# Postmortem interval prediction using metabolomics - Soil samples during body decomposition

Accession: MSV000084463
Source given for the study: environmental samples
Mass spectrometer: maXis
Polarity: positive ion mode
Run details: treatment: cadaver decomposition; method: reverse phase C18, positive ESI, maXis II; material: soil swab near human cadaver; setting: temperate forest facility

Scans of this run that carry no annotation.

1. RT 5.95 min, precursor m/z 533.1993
strong (>30%): 105.0339 163.0745 362.1264 503.1384 504.1352 531.3392
medium (5-30%): 143.0729 163.0079 164.0760 165.0804 165.1280 173.0609 215.0913 245.1386 263.2009 323.2332 333.1736 357.2227 359.2261 365.1216 365.1480 369.1892 384.1765 504.0577 506.1488 513.2646 521.1487 531.2965

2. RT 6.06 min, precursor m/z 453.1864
strong (>30%): 453.1857
medium (5-30%): 331.1491
weak (<5%): 91.0550 113.0937 123.0744 159.0863 160.9912 171.0935 213.1492 218.1940 227.1229 229.0687 235.2049 249.0511 263.0811 273.1219 291.0961 325.1743 332.1634 411.2733 417.2908 420.2724 421.2646 423.3245 433.2901 435.3160 437.2603 451.2512

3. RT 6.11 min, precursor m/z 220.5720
strong (>30%): 105.0291 163.0759
medium (5-30%): 105.0052 128.9484 163.0328 164.0661 165.0768 203.1862 214.9972 219.0160

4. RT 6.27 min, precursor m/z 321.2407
strong (>30%): 321.2376
medium (5-30%): 151.0991 199.1504 205.1593 231.1466 233.2215 241.1764 243.2220 263.2472 275.1651 279.0721 281.2513 293.1624 305.2101 319.1795 319.2164
weak (<5%): 199.0764 239.1033 248.2637 277.2510 303.2605 305.1859 319.1429 319.2573

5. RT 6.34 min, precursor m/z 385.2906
strong (>30%): 385.2867
medium (5-30%): 99.0468 213.1585 251.1499 263.1294 271.1503 367.3360
weak (<5%): 119.0769 133.0754 175.1385 187.1102 197.0346 202.0230 205.0551 237.2031 247.0888 249.1814 255.1926 278.2023 354.2257 355.2111 360.2324 366.2691 367.1831 371.4546 383.0875 383.1216 383.2511

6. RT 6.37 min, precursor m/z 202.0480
strong (>30%): 202.0486
medium (5-30%): 87.0315 89.0602

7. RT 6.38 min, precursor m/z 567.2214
strong (>30%): 567.2196
medium (5-30%): 133.0868 347.1069 445.1862 564.3738 565.3123 565.3569
weak (<5%): 85.0932 89.0604 142.1651 166.0909 169.1092 177.1082 221.1440 227.1250 233.0918 241.2175 263.1987 267.1497 269.1355 298.2483 377.2479 445.1399 446.1882 495.2572 549.3135 563.8673 564.8777

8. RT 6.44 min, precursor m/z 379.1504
strong (>30%): 379.1523
medium (5-30%): 82.9431 89.0670 109.0629 138.1434 184.0754 195.1237 196.1290 201.1144 235.0525 250.1161 257.1528 267.2148 271.1213 337.1139 341.2067 342.1970 361.2924 363.2882 364.2924 377.1791
weak (<5%): 194.1149 371.2132 377.2295 377.2952

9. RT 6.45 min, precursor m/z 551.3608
strong (>30%): 551.3538
medium (5-30%): 127.1519 133.0881 134.0972 163.0823 177.1129 189.1275 233.0819 337.1021 338.1138 371.2301 549.3184 549.3544 549.3826
weak (<5%): 111.0767 133.0727 156.0240 173.1222 193.0900 210.0955 263.1971 268.1978 315.2842 339.1159 383.1848 391.2184 491.3397 520.3384

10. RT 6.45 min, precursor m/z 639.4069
strong (>30%): 639.4110
medium (5-30%): 89.0617 133.0878 177.0949 177.1124 215.1342 218.1324 277.2356 283.1506 287.1483 287.2358 297.2481 309.1959 313.2217 331.1998 337.1088 339.1119 341.2117 351.1952 399.1526 443.3579 445.3333 479.3267 597.4113 613.3490 636.4360 637.3768 637.4170

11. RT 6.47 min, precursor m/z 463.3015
strong (>30%): 463.3046
medium (5-30%): 133.0618 166.0978 173.1123 177.0985 261.1888 269.2123 461.2182 461.2907
weak (<5%): 85.1038 133.0842 137.0370 153.0823 175.0991 179.1650 193.1130 221.1338 233.0438 265.1898 273.1532 291.2109 318.2153 331.1747 375.1829 385.2082 423.1852 426.3479 445.3861

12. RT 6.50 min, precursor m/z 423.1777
strong (>30%): 423.1772
medium (5-30%): 85.0986 89.0609 99.1148 133.0742 133.0910 180.9902 208.1644 239.1450 279.2296 301.1452 421.2737 421.3509
weak (<5%): 90.0605 127.1291 163.0728 180.9733 218.8735 219.2180 241.0816 263.2335 361.2977 365.1319 365.1770 367.2033 387.7243 407.3233 421.2330

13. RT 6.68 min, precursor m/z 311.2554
strong (>30%): 311.2598
medium (5-30%): 91.0550 95.0881 125.0891 155.1429 165.0360 184.1379 197.1372 242.9628 295.2474
weak (<5%): 179.1434 196.0892 223.0538 261.1408 265.2419 277.2110 294.2171 295.2262 296.1672 306.0612 309.1982 309.2278

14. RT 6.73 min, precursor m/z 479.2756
strong (>30%): 465.3754
medium (5-30%): 89.0624 133.0854 136.9854 165.0889 177.1114 189.1584 209.1145 219.0053 238.1569 239.1432 249.1493 283.1753 297.1311 315.2497 315.2659 339.2346 349.1371 405.2031 406.2099 417.3443 418.3351 421.3259 461.3982 465.2881 466.3962 477.3156 479.2752

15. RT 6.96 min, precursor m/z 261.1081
strong (>30%): 261.1096
weak (<5%): 207.1041

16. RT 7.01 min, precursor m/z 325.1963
strong (>30%): 325.1992
weak (<5%): 95.0784 125.0955 167.1582 173.1252 181.1091 186.2275 209.1927 233.1426 233.9378 269.1969 277.1787 279.2706 287.2719 290.1946 305.2744 307.1855 323.1960

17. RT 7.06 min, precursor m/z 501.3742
strong (>30%): 501.3748
medium (5-30%): 261.1147 499.3174 499.3690
weak (<5%): 108.0796 141.1232 142.0941 195.1808 233.0797 239.2393 249.1724 255.1550 263.0761 263.1345 265.1417 266.1560 267.1621 283.1353 389.1302 413.2365 426.2934 437.2837 465.4005 482.3731 483.3957 485.3300 498.3109 499.2885

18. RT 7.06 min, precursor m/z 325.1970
strong (>30%): 325.1961
weak (<5%): 97.0606 112.0906 138.1398 177.1579 186.2206 199.2178 243.2147 262.2635 269.2081 283.2505 322.0323 323.2151 323.2652

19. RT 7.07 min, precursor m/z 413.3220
strong (>30%): 413.3219
medium (5-30%): 95.0832 175.1156 255.1018 275.2726 411.3079 411.3416
weak (<5%): 105.0696 109.0589 109.0950 119.0932 122.1022 123.0735 135.1157 184.0987 187.1264 193.1973 201.1251 239.1125 239.2096 285.2505 287.2674 295.1749 310.2874 312.2996 371.2846 409.3024 411.2574

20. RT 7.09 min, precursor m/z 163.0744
strong (>30%): 163.0777
medium (5-30%): 105.0258

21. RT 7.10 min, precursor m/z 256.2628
strong (>30%): 256.2602
medium (5-30%): 97.0831 219.2065 237.2178
weak (<5%): 91.0579 95.0875 107.0707 111.1142 115.0705 116.1054 121.1032 123.0862 125.1003 129.0898 136.1225 153.1273 153.1606 163.1515 167.1391 177.1657 181.1572 199.1645 214.1876 237.1591 237.1864 238.1674 238.2271 241.1409

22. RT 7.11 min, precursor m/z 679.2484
strong (>30%): 337.1022 365.1340
medium (5-30%): 338.1017 366.1364 677.4725
weak (<5%): 94.0693 113.0577 179.0942 199.1528 209.1082 244.1543 250.1051 275.1760 293.8497 337.0300 339.0901 351.1325 365.0301 367.0993 367.1310 419.2249 466.3163 497.3769 514.4473 597.3888 676.4276 677.2123 677.3279

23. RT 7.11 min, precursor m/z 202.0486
strong (>30%): 202.0497
medium (5-30%): 87.0259 182.0474

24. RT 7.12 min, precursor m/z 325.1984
strong (>30%): 325.1961
weak (<5%): 97.0991 111.1118 127.1174 177.1577 179.1451 189.1528 191.1702 195.1282 205.1496 223.1776 235.1358 266.2568 291.2526 309.2228 323.2151 323.2661

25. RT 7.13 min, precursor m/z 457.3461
strong (>30%): 457.3491
medium (5-30%): 325.2870 327.1646 423.3015 439.3565 455.3025 455.3559
weak (<5%): 93.0576 110.0840 127.1183 135.1142 163.1442 175.0751 199.1325 207.1345 246.2301 265.1903 269.2115 271.0506 295.2558 297.2382 319.1760 326.1418 326.2973 341.2772 370.3089 437.3461 455.2427

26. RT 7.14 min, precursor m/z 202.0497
strong (>30%): 202.0493
medium (5-30%): 87.0306 164.9544

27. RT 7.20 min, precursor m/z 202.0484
strong (>30%): 202.0296 202.0482
medium (5-30%): 201.9606

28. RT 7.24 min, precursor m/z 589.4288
strong (>30%): 589.4275
medium (5-30%): 411.3564
weak (<5%): 109.0986 117.0770 157.0773 163.1085 170.1505 188.0427 191.1371 226.1593 264.2004 271.2477 317.1708 319.2326 325.1889 338.1151 356.2962 373.2140 393.3598 412.3413 412.3842 413.3653 429.3617 517.0795 528.3962 586.3793 586.9415 587.4036

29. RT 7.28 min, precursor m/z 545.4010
strong (>30%): 545.4012
medium (5-30%): 233.0812 337.0983 543.3275
weak (<5%): 115.0774 123.0715 143.1067 189.1577 193.1357 205.0746 218.1374 225.1035 259.1350 263.2332 265.2503 267.1176 277.2061 283.2271 299.2630 303.2132 318.1829 337.0348 338.1125 383.2896 390.2713 485.2159 525.4352 543.2725

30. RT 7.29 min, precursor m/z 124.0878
strong (>30%): 124.0865
medium (5-30%): 123.0798 124.0369
weak (<5%): 124.4606
